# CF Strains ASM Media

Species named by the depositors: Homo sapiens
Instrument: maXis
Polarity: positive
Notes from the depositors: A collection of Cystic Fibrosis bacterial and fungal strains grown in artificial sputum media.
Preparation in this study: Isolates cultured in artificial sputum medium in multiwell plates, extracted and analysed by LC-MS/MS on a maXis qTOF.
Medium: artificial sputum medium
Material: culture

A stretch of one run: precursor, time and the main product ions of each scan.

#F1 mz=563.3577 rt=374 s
 m/z (Th)       int
  68.9903        10
 129.1025        10
 152.0535        10
 168.0452        10
 194.9377         9
 198.0891        10
 233.0667         8
 235.1196        12
 255.1112         9
 272.2033        20
 284.2047        11
 289.1968        10
 291.1548        12
 292.1664        49
 293.1343         9
 293.1760        11
 294.1807       100
 295.1854        26
 305.1915         8
 312.1884        10
 322.1843         9
 335.8418        11
 390.2065        12
 410.9810         9
 430.8408        11
 432.1745        10
 438.4370         9
 548.3334         9

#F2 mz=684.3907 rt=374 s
 m/z (Th)       int
 120.0822        12
 138.8825        14
 142.9481        13
 151.0013        11
 185.9949        15
 224.0365        12
 235.1105        12
 244.8750        11
 270.1859        62
 271.1869        37
 272.2024       100
 275.2023        11
 292.1766        13
 346.1378        12
 349.3145        10
 369.1606        11
 371.1149        10
 391.1888        14
 413.2490        14
 414.2719        13
 417.2714        15
 437.2059        11
 448.1720        15
 533.1398        13
 533.2866        11
 614.9756        13
 622.0267        12
 665.2875        14

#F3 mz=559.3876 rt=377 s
 m/z (Th)       int
  72.9589         4
 133.0647         4
 151.1161         5
 202.1048         4
 220.0231         4
 270.1842        29
 271.1931         4
 272.1996       100
 273.2025        23
 273.2437         4
 274.2097         7
 274.2399         4
 285.2065         5
 287.1378         5
 288.1946        64
 289.2018        14
 289.2402         7
 290.1985         4
 291.2179         4
 300.8281         4
 310.1846         4
 326.1355         4
 335.0663         4
 356.8296         4
 381.0489         4
 405.4587         4
 544.0686         4
 556.4158         4

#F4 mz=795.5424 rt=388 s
 m/z (Th)       int
 115.0797        15
 151.0038        10
 175.1327        10
 176.1364        14
 184.0751        16
 210.1237        17
 245.0120        12
 301.1687        13
 323.1236        11
 337.2350        12
 361.1876        12
 371.1628        11
 389.1786        10
 405.2348        10
 437.2023        10
 453.2068        10
 476.9022        10
 493.0198        11
 500.2793        14
 534.0860        14
 540.2504        10
 543.1466        12
 548.4641        11
 563.1462        11
 570.3630        11
 611.0364        10
 793.4104        12
 795.5479       100

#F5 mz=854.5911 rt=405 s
 m/z (Th)       int
 110.0187        16
 164.9265        20
 244.8534        18
 245.1085        20
 255.2066        16
 291.1876        24
 313.1748        16
 339.2714        16
 359.1392        16
 378.1792        16
 378.9915        20
 384.7405        20
 392.2671        25
 399.3540        22
 400.1926        15
 451.2032        17
 479.1927        16
 498.8677        23
 499.7427        15
 517.1605        15
 531.1133        18
 531.5211        15
 577.5064        19
 578.5387        22
 583.7380        20
 639.3256        18
 677.3663        17
 854.5897       100

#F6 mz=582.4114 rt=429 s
 m/z (Th)       int
  99.1208         5
 123.0807         5
 184.0670         4
 185.0014         4
 257.1697         4
 262.1892         4
 264.8546         4
 272.1966         4
 281.1402         4
 282.1491         5
 283.7494         5
 284.1628        15
 286.1772         6
 288.1967         4
 289.2093         6
 293.1850         5
 293.1986         4
 301.0938         5
 317.6584         5
 318.2053        10
 319.2256         7
 321.2388       100
 322.2420         7
 323.2586         4
 362.2651         4
 465.1033         4
 502.1140         4
 532.2179         4

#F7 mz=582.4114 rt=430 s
 m/z (Th)       int
  86.1015        12
  99.0416        14
 118.8655        10
 147.0798        17
 157.0951        10
 159.0871        11
 186.1115        10
 198.0586         9
 202.1189        11
 221.1510        10
 234.8333        12
 243.0650        10
 257.1091        11
 269.9417        10
 282.1395        29
 284.1573        20
 287.1515        10
 288.1911        14
 302.1744        10
 317.2118        11
 320.2236        10
 321.2397       100
 322.2419        37
 322.9985        10
 356.2518        12
 383.3380        11
 386.2508        14
 407.1538         9

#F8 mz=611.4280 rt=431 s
 m/z (Th)       int
 116.0948         6
 172.0397         7
 186.7765         7
 198.8539         6
 203.0469         6
 204.1247         7
 227.2023         6
 243.2881         7
 253.0992         7
 264.2613         7
 296.2910         6
 297.2361         8
 303.2258         8
 315.1542        14
 315.1937         6
 317.1595         7
 317.2080       100
 317.2631         8
 318.2154        13
 321.2367        14
 360.9836         6
 363.1774         7
 372.2303         8
 391.2834         7
 421.2197         7
 429.2694        10
 445.7096         8
 609.3816         7

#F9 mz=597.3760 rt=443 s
 m/z (Th)       int
 113.0925         2
 162.1203         2
 174.9725         2
 243.0652         3
 246.0526         2
 301.1413        18
 302.1414         5
 303.2469         2
 304.6783         2
 317.2124         4
 318.2061         3
 319.0845         2
 319.2248       100
 320.2276        19
 321.2281         3
 423.2339         2
 443.9199         2
 595.3800        11

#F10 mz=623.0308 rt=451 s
 m/z (Th)       int
 115.0849        22
 127.9849        16
 174.1295        15
 184.0699        17
 192.1036        15
 199.1739        17
 254.7339        18
 274.9258        16
 281.1306        18
 287.9608        15
 308.9470        18
 310.3086        16
 319.2246        37
 320.2254        66
 321.2234        15
 331.9536        18
 351.3072        15
 352.0176        16
 371.9738        16
 393.9647        20
 413.9727        24
 475.9875        17
 477.9899        23
 480.0726        18
 540.0055        69
 541.0109        15
 558.0144        42
 623.0321       100

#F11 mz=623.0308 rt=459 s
 m/z (Th)       int
 111.0469        11
 113.0585        10
 133.0832        14
 179.1222        10
 196.8715        11
 229.1835        15
 264.2609        12
 273.1749        15
 319.2272        14
 320.2286        19
 321.2425        47
 322.1952        10
 322.2459        10
 326.2419        13
 351.2965        16
 371.1726        11
 375.2509        11
 439.4145        17
 479.9763        12
 491.3352        10
 540.0057        18
 566.2830        11
 619.4407        20
 620.4310        11
 621.2040        14
 621.3787        10
 621.4415        10
 623.0297       100

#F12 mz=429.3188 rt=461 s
 m/z (Th)       int
  99.8802        11
 102.0895        10
 111.0804        11
 137.1288        11
 140.1434         8
 142.1294         9
 144.0816        16
 146.1891         8
 147.1183         8
 148.1096        10
 171.0244        11
 188.0746        10
 200.9957        11
 207.1062         8
 207.9968        10
 219.2131        11
 240.1389         9
 281.0402         8
 309.2714         8
 310.2828        10
 324.3250         9
 339.2238         9
 341.2514        10
 374.2195         8
 405.2108        11
 410.3026        10
 410.3327         8
 429.3185       100

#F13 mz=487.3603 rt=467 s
 m/z (Th)       int
  44.9483         7
  64.9885         7
  88.0435         7
 107.0512         6
 133.0993         7
 137.1289         9
 146.0186         7
 153.0381         8
 166.0696        11
 199.1036         9
 205.1200         8
 206.1120         7
 227.0759         7
 257.0582         8
 258.2196         6
 264.2663         9
 283.2608         7
 293.0495         8
 306.9968         9
 310.3110         9
 321.2433         8
 327.1525         6
 333.1591         6
 351.9726         7
 365.9483         8
 385.3842         8
 425.3300         9
 487.3614       100

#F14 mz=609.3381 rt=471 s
 m/z (Th)       int
 104.1100        21
 120.0889        10
 121.1040        10
 129.1072        13
 149.0755         9
 149.1338         9
 150.1283        14
 176.1418         9
 184.0750        26
 206.1178         9
 264.2631        10
 282.1446        10
 283.2810         9
 309.2055        11
 311.1766        11
 311.2566         9
 321.2358        13
 337.2024         9
 351.2459        10
 355.2060        10
 379.1638        16
 384.2574         9
 387.3028        10
 554.2991         9
 607.3154        10
 607.3253        14
 607.4080         9
 609.3373       100

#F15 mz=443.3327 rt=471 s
 m/z (Th)       int
  95.0879        11
 102.0924        13
 114.0096        10
 116.8500         8
 123.1183        10
 136.0765         9
 151.0039        11
 165.1232        11
 170.0873         9
 181.1179        10
 205.0375         9
 243.0094        11
 283.2609        10
 284.2654         9
 295.9594        12
 301.2942        12
 306.0016         8
 315.1834         9
 340.3232        10
 342.3726         9
 356.3121        11
 364.3051        10
 366.3478        10
 370.1969         9
 424.3468        10
 425.3383        12
 440.4088        18
 443.3332       100

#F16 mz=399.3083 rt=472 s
 m/z (Th)       int
  60.9803        13
  96.1121        10
 119.0867        13
 142.1248         8
 149.1313         9
 155.0910        13
 163.1114         9
 169.1010        11
 171.1232        11
 172.9902        10
 174.0612         8
 197.1450         9
 211.0816        11
 211.1538         8
 230.8689        10
 242.2383        10
 243.1674         9
 253.2733         9
 263.9497         9
 264.3077        11
 283.2637        11
 286.0008        12
 303.2052         7
 343.2242         9
 355.3333        14
 379.2587        10
 391.2050         8
 399.3060       100

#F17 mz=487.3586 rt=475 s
 m/z (Th)       int
 107.0820        10
 111.0784        11
 132.9847         9
 149.0245        11
 156.0828        11
 163.1113        11
 167.1087         8
 179.1249        12
 188.9590        10
 198.0867        10
 226.1527        10
 231.1468         8
 248.1335        12
 263.0075         8
 264.2663         8
 264.8968         7
 343.2190         9
 390.2344         8
 397.9927         9
 398.3219         8
 432.1791         9
 442.3922         8
 454.8037         8
 461.1336         8
 484.2407        12
 484.4244         9
 485.0021         8
 487.3604       100

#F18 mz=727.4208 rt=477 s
 m/z (Th)       int
 110.1084        13
 119.0889        11
 161.1295        12
 164.1768        16
 184.0731        33
 199.1662        12
 205.1228        11
 287.2155        11
 315.1620        12
 333.1046        15
 339.2898        13
 350.1773        14
 376.2361        18
 377.2657       100
 401.6613        11
 435.3118        25
 458.2056        11
 531.2701        18
 532.2673        19
 542.4827        16
 543.4879        23
 581.3680        21
 582.3718        12
 585.4828        11
 666.4807        12
 667.4960        15
 686.4402        25
 727.4244        90

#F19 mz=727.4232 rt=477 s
 m/z (Th)       int
 133.0878        13
 162.1455        12
 183.1110        13
 184.0733        18
 199.1709        18
 219.1808        12
 315.1061        18
 349.2369        13
 371.1574        12
 375.2510        17
 376.2362        18
 376.2478        12
 377.2639        69
 392.2239        13
 401.2712        21
 416.1600        12
 426.2119        12
 435.3058        69
 436.3041        18
 498.2421        14
 542.4844        22
 553.4943        13
 581.3603        41
 589.5629        20
 590.5222        26
 605.5262        12
 725.5260        17
 727.4245       100

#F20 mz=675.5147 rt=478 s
 m/z (Th)       int
  87.0411        10
 175.1328         8
 181.0429         7
 184.0764         8
 204.0851         8
 264.2708         8
 279.1109         7
 283.2709         8
 308.0984         8
 319.2228         7
 320.2359         9
 321.0759         8
 321.2403       100
 321.2948        11
 322.2455        32
 322.2890         8
 323.2399        12
 325.2494         9
 333.1156         8
 375.2318         7
 376.2456         9
 377.2698        45
 378.2722        18
 379.1682         8
 381.2593         9
 529.2278         7
 554.3552         7
 577.5115         8

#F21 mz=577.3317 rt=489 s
 m/z (Th)       int
  86.0942         7
 101.0719         8
 104.9943         8
 110.1022         7
 150.1965         7
 169.0959         7
 175.1329         7
 184.0699         7
 188.0721         8
 209.0390        10
 222.0122         7
 223.1392         6
 233.1109         7
 250.0474         7
 279.2505         8
 323.0166        11
 323.2417         7
 379.1693       100
 380.1716        24
 407.2094        10
 408.4226         8
 456.3271         8
 457.4828         7
 505.3236         7
 516.3248        10
 519.2515         9
 575.4215        13
 577.3294        14

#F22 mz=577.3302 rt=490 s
 m/z (Th)       int
 104.9927        12
 121.0996        13
 145.1001        11
 159.1248        13
 164.1412        11
 167.1499        12
 204.0595        12
 209.1108        11
 218.1843        12
 228.1046        12
 233.1145        17
 233.1701        12
 234.1181        15
 247.0451        11
 323.3060        11
 335.7220        17
 339.0922        13
 347.2449        12
 379.1685       100
 381.1757        12
 407.1994        28
 505.3400        17
 516.3203        12
 517.3190        12
 519.2531        29
 561.3414        11
 575.4223        20
 577.3344        16

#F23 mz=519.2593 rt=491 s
 m/z (Th)       int
 103.0397         6
 119.0346         5
 125.0757         5
 140.0657         5
 164.9289         4
 165.0873         5
 181.0267         4
 185.0419         4
 187.1190         5
 209.1135         4
 251.0518         6
 261.1730         5
 265.1328         4
 280.2709         4
 302.2054         4
 306.1056         4
 307.1002         8
 308.1114         5
 327.1343         5
 347.2261         5
 355.1944         6
 363.1714        15
 364.1751         6
 366.1762         5
 422.2442         5
 472.1561         5
 479.9978         5
 519.2601       100

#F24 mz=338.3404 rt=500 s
 m/z (Th)       int
  86.9520        11
 107.0511        11
 110.0951        12
 121.0647        10
 130.0666         9
 136.1158        11
 139.0724        10
 150.0897        27
 151.0698        11
 151.0983        10
 151.1309        10
 152.1088        11
 153.1119         9
 163.0047         9
 176.0705        10
 194.0833        11
 195.0893        14
 196.0913        17
 212.0646         9
 213.1109         9
 224.1286       100
 225.1315        15
 226.1183        10
 226.1392        11
 278.1784         8
 293.1719        11
 312.2995         9
 336.2534        32

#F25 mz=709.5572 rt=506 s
 m/z (Th)       int
  86.0979         2
 120.9662         3
 125.0981         2
 181.1545         3
 184.0712         3
 231.1349         2
 272.9813         2
 277.2113         3
 293.1222         3
 299.9225         2
 311.2538         2
 332.2890         2
 347.2265         3
 351.2460         3
 352.6631         2
 353.2667       100
 354.2697        20
 355.2733         4
 355.7983         2
 378.3097         3
 378.3334         4
 379.2832        92
 380.2852        18
 380.3490         2
 381.2873         4
 382.2766         2
 430.3340         2
 465.1723         2

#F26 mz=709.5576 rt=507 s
 m/z (Th)       int
 184.0715         5
 185.0810         2
 279.2272         2
 351.2499         2
 353.2666       100
 353.3226         3
 354.2691        32
 355.2714         6
 379.2817        74
 380.2849        15
 381.2859         8
 394.2975         2
 706.5219         2

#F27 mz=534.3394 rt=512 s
 m/z (Th)       int
 108.0883        11
 109.1033        27
 112.0821        12
 137.1057        18
 149.1306        25
 197.0698        14
 223.0917        13
 229.0544        12
 248.1180        11
 254.0522        12
 257.1668        13
 264.2672        21
 272.1477        14
 282.2830        24
 294.1942        14
 307.1105        12
 324.2290        11
 335.2270        13
 353.3204        12
 359.1734        13
 366.1450        12
 395.2377        12
 422.2095        24
 423.2189        18
 474.2756        12
 474.3709        13
 531.3912        15
 534.3370       100

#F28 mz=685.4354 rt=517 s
 m/z (Th)       int
  97.0988        15
 103.0621        16
 111.1183        13
 118.1040        17
 121.1048        13
 123.1161        14
 135.1184        12
 151.1530        15
 156.1201        12
 184.0782        16
 200.0838        13
 237.2250        17
 263.1141        16
 283.1472        14
 289.2069        15
 311.2516        15
 325.1987        14
 326.2100        14
 330.2738        14
 333.2339        22
 340.2977        13
 349.2037        13
 507.3710        12
 547.4760       100
 548.4785        21
 663.7462        13
 665.3758        13
 685.4343        94

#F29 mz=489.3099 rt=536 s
 m/z (Th)       int
  82.9455         9
 117.0586         8
 139.0608         8
 171.1025         9
 176.0601         7
 185.0177         9
 198.0718         9
 199.0448         8
 199.1121         8
 211.0871        15
 212.0951        13
 221.2280         8
 227.0863         8
 237.0594         7
 279.1309         8
 281.2638         8
 322.3132         7
 339.2863         7
 348.2595         8
 357.2808         7
 429.2854         9
 455.3806         7
 458.2782        10
 472.3553         7
 475.2955         8
 487.2814         7
 487.3560         9
 489.3109       100

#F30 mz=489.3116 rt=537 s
 m/z (Th)       int
  91.0531         8
 121.0995         8
 135.1203         9
 150.0965         9
 151.1137         8
 152.0535         9
 155.0636         7
 157.0901         8
 184.0724         7
 185.0790         8
 187.0537         8
 195.1793         8
 197.1672        10
 199.0777         8
 202.0538         9
 211.0842         7
 213.0945        14
 227.0829         7
 248.1584         8
 260.1684        13
 264.1756         7
 267.0849         8
 286.1249         8
 361.1422         7
 366.3056         9
 444.3173         8
 454.7229         7
 489.3129       100

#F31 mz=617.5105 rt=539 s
 m/z (Th)       int
 181.1340        45
 184.0727        38
 187.0295        23
 201.1340        21
 206.0493        20
 217.1902        21
 218.0377        20
 247.9427        26
 264.2699        31
 270.0923        21
 306.1860        22
 311.0049        23
 342.1080        22
 365.1934        39
 393.1806        22
 393.9804        20
 444.2007        26
 475.9918        24
 495.9998        23
 528.4602        21
 530.4499        24
 531.3705        22
 556.4355        23
 558.0220        53
 615.4023        24
 615.4582        29
 615.5759        52
 617.5103       100

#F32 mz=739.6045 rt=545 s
 m/z (Th)       int
 120.9681         2
 146.9823         3
 164.0076         6
 184.0727        13
 186.0745         7
 365.2966         2
 381.2969       100
 382.3004        20
 383.2999         3
 455.2744         2
 558.4799         7
 559.4869         3
 599.4977         4
 600.4977         2
 603.5320         4
 680.5047         2
 682.4766        10
 683.4877         5
 736.5927         3

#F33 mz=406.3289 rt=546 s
 m/z (Th)       int
  92.0498        44
 122.0640        46
 123.0829        26
 128.0770        39
 145.0785        41
 147.1015        29
 181.1740        29
 182.0857        52
 184.0725       100
 191.1431        28
 195.0974        44
 209.0763        25
 209.1108        36
 217.0934        36
 220.0941        39
 221.1067        32
 237.1848        29
 262.1153        27
 270.8014        42
 283.2608        31
 287.0539        36
 322.8022        34
 339.2203        31
 360.3200        63
 361.3237        33
 372.3340        31
 404.3751        37
 406.3313        37

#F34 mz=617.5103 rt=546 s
 m/z (Th)       int
  95.0878        20
 101.0638        23
 115.0776        22
 137.0707        27
 147.0750        18
 175.0302        25
 181.0830        23
 184.0725        20
 211.0614        20
 237.1665        17
 261.1635        18
 264.2704        30
 270.2750        18
 311.1449        17
 336.1664        17
 339.2788        18
 354.1988        31
 393.9714        19
 395.2717        31
 419.2598        18
 461.2745        18
 476.0172        19
 477.9782        17
 540.0070        34
 558.0134        22
 615.4393        33
 615.5948        28
 617.5091       100

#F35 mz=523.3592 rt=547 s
 m/z (Th)       int
 151.0748        13
 155.1776        19
 157.0304        14
 169.1320        15
 177.1722        13
 184.0752        12
 213.1199        13
 214.1220        12
 219.1161        13
 256.2716        13
 264.2711        32
 266.0985        14
 267.1129        14
 268.2169        15
 292.1247        17
 308.3252        13
 313.2786        13
 347.0486        14
 363.1739        13
 378.2954        13
 425.3939        13
 461.2661        13
 481.2504        31
 482.2578        19
 483.2483        14
 521.3447        16
 521.4020        13
 523.3586       100

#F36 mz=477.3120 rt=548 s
 m/z (Th)       int
  98.9863        12
 131.0843        23
 155.0836        15
 195.0972        16
 198.0800        19
 209.0700        35
 211.0672        13
 211.0932        13
 263.0398        16
 282.1613        11
 291.0799        24
 321.1939        46
 322.1980        12
 347.1391       100
 349.1464        12
 378.9917        11
 403.0093        11
 403.2038        91
 404.2042        23
 405.2099        14
 413.3020        12
 420.3229        14
 425.1820        17
 459.2980        28
 460.3075        14
 475.2985        17
 475.3737        24
 477.3127        64

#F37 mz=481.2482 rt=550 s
 m/z (Th)       int
  81.0716        11
  95.0860        13
  97.0753        10
 135.0859        10
 159.0798        11
 176.9026         9
 185.0773         9
 191.8723        10
 209.0707         9
 210.0795        20
 210.1355        11
 215.0832        15
 227.1300        12
 232.0879         9
 235.0530        17
 245.2271         9
 275.0775         9
 293.0838        12
 293.2437        10
 361.2712         9
 365.1695         9
 419.3275        10
 460.3057        11
 461.2792         9
 463.2452        10
 479.3311        32
 479.3717        14
 481.2443       100

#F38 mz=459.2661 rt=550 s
 m/z (Th)       int
 117.0608        13
 123.0831        15
 137.1337        16
 161.1348        10
 175.1566        13
 196.0888        10
 201.0382        10
 205.1658        11
 207.1580        10
 215.0453        11
 236.1270        10
 241.1075        14
 256.2655        11
 269.1392        12
 283.2410        11
 291.0782        84
 308.2103        11
 309.1673        13
 345.2847        12
 347.1373       100
 348.1435        12
 362.3488        13
 403.2068        34
 404.2092        27
 442.4512        10
 444.3599        10
 444.6952        10
 457.3173        12

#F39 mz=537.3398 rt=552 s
 m/z (Th)       int
  95.0879        18
 140.0707        16
 140.9637        14
 149.0635        15
 184.0781        12
 185.0746        13
 190.1141        13
 191.1049        13
 192.0293        14
 196.1083        13
 211.0529        13
 232.1394        14
 236.1290        24
 236.2339        15
 252.1233        12
 254.1400        25
 264.2686       100
 265.2736        28
 278.1290        13
 282.2770        44
 283.2778        14
 307.1155        17
 365.2058        13
 475.2967        16
 481.2819        12
 522.5255        21
 535.3163        13
 537.3405        53

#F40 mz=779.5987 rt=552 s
 m/z (Th)       int
 159.1123         5
 184.0715        28
 195.0990         4
 197.9597        11
 209.1310         5
 264.2697         4
 289.2170         5
 301.2183         4
 331.1052         5
 339.2850         5
 381.2982        20
 382.3033         9
 382.3738         5
 384.3238         5
 384.7642         4
 419.3390         5
 420.8653         7
 421.2929       100
 421.4078         4
 422.2929        50
 423.2970         5
 443.2919         5
 544.4915         4
 595.4870         4
 599.5103         6
 663.6335         6
 723.5068         8
 724.4949         4

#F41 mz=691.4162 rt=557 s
 m/z (Th)       int
  87.0448         9
  95.0878         9
 118.0953         8
 123.1160         9
 184.0748        16
 219.2161         8
 230.2260         9
 234.0786         8
 237.2231        15
 252.2809         9
 273.2374         9
 274.2010        10
 311.2642         9
 313.2031         8
 313.2699         8
 319.1802         9
 446.1834        10
 521.4519        13
 547.4741        32
 548.4716        30
 551.4952        19
 552.5056        21
 687.5858         8
 688.4789        12
 689.4504         9
 689.4984        11
 689.6349        14
 691.4150       100

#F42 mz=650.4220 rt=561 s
 m/z (Th)       int
  69.9165        12
  81.0716        12
 153.0603        15
 171.0037        12
 184.0806        13
 211.2174        12
 246.8701        16
 252.2693        16
 253.2923        13
 264.2680       100
 265.2657        51
 282.1378        12
 282.2786        17
 284.1529        19
 285.1576        12
 310.0380        13
 341.2957        13
 396.2693        17
 411.4048        13
 479.2866        15
 498.2998        15
 569.4143        16
 590.4037        45
 591.4039        13
 632.6235        16
 647.4268        18
 648.6076        13
 650.4218        28

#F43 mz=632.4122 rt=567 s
 m/z (Th)       int
 109.1014        11
 115.0755        11
 131.0889        12
 172.1338        12
 201.1566        10
 209.0781        13
 228.0867        11
 234.1499        11
 251.0953        10
 251.1205        10
 263.1528        10
 266.1305        11
 269.1946        11
 273.2606        10
 282.1514        11
 288.1262        12
 290.1371        15
 293.1713        30
 306.1377        10
 308.1456        29
 340.3602        12
 383.2413        10
 439.3083        10
 441.1517        11
 520.2855        11
 572.3942        18
 630.3991        14
 632.4097       100

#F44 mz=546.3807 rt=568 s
 m/z (Th)       int
  87.0616        12
 103.0540        13
 120.9641        14
 131.0866        11
 133.1086        12
 134.0712        11
 135.9745        10
 137.0610        11
 139.0759        24
 157.1178        11
 165.0876        22
 183.0660        33
 185.0793        24
 197.0754        11
 211.0843        20
 212.0947        26
 255.1625        11
 256.0937        12
 325.0959        17
 339.2975        11
 410.3132        13
 415.0986        12
 434.2538        22
 489.3225        16
 527.4007        11
 543.4161        24
 544.3232        11
 546.3752       100

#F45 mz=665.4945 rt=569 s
 m/z (Th)       int
  97.0968         5
 107.0882         5
 113.0987         5
 123.1226         5
 202.1105         5
 264.2692         7
 267.0865         5
 282.2807         6
 353.2265        16
 409.2535         6
 439.1995         9
 440.2077         7
 495.2645        20
 496.2667         7
 548.4828         5
 551.3291        34
 552.3209         5
 553.3354         7
 607.3873        21
 608.3972        12
 618.6025         6
 629.0087         5
 642.8792         5
 646.6042         5
 648.6294         6
 662.4521         5
 663.4640         9
 665.4955       100

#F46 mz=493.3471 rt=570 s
 m/z (Th)       int
  63.0229        10
 109.0991        11
 132.1035        11
 183.9593        11
 197.0727        32
 198.0728        22
 211.0856        26
 212.0941       100
 213.1002        18
 227.0827        13
 237.1052        10
 243.1271         9
 277.6979        10
 279.6990        10
 298.2379        10
 310.2970        11
 313.3297        10
 335.8057        10
 337.1658        10
 351.0372         9
 411.3684         9
 411.7999         9
 445.3406         9
 450.2917        12
 450.3297         9
 462.3895         9
 491.3069        10
 493.3529        27

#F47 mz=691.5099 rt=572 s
 m/z (Th)       int
  95.0829        10
 135.1204        10
 164.0877        10
 239.2303        20
 260.1641        11
 268.3015        10
 274.1319        10
 299.1483        10
 309.2858        10
 339.1544        11
 339.2912        10
 353.2278        11
 410.2604        18
 444.3846        11
 547.4690        16
 548.4794        11
 549.4829        14
 550.4982        10
 550.5519        10
 551.4947        19
 552.5074        17
 553.5176        13
 575.5007        11
 577.5066        14
 659.3795        11
 689.4932        14
 689.5299        15
 691.5107       100

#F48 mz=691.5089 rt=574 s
 m/z (Th)       int
  80.9463        10
 111.1182        13
 125.1336        12
 127.1496        11
 133.0848        10
 153.0873        11
 163.1520        11
 177.1642        11
 178.0915        12
 184.0740        17
 209.0791        11
 234.1880        12
 237.2196        18
 260.1631        26
 265.2560        11
 311.2632        12
 313.2692        18
 547.4709        24
 548.4760        24
 549.4765        15
 551.5021        22
 552.5104        16
 687.5005        17
 688.4564        14
 688.4944        17
 689.0773        10
 689.4401        18
 691.5095       100

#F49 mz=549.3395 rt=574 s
 m/z (Th)       int
 147.0413        16
 160.0891        14
 165.0560        16
 183.0680        21
 195.1488        15
 205.0499        14
 211.0887        46
 212.0960        24
 248.1246        22
 252.2638        24
 263.1106        17
 264.2657       100
 266.1308        13
 272.2131        14
 274.1450        16
 296.2911        13
 318.2965        13
 376.1867        13
 377.1888        14
 411.3744        15
 433.3452        16
 437.2115        27
 438.2294        15
 439.2303        23
 501.3528        13
 505.0092        14
 533.4386        14
 549.3365        34

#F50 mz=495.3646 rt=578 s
 m/z (Th)       int
  64.9868        14
  99.0614        13
 112.0779        15
 117.0756        14
 120.0844        11
 135.1157        13
 161.1092        12
 166.1642        13
 189.1119        12
 193.0881        14
 197.0686        22
 198.0796        12
 207.0861        12
 209.1134        12
 211.0804        26
 212.0905        30
 212.1223        12
 223.0825        12
 228.0833        13
 285.9063        13
 295.3404        13
 310.2441        13
 311.2884        12
 322.2128        12
 366.8079        13
 419.2431        14
 451.2788        13
 495.3639       100

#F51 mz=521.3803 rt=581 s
 m/z (Th)       int
  89.0574         9
 101.0699        11
 111.0826         8
 125.0602         8
 132.1059        10
 137.9239         8
 145.1006        14
 146.0993         9
 152.0537         7
 174.1320        10
 181.0819         9
 184.0726         8
 223.1154        10
 224.0666         7
 225.1540         9
 227.1060         9
 229.1506        11
 235.0590         9
 251.1645        10
 272.1969         8
 305.2266         8
 307.0944         7
 333.3261         8
 350.2408        10
 378.0558         7
 420.2700         8
 423.2869         9
 521.3792       100
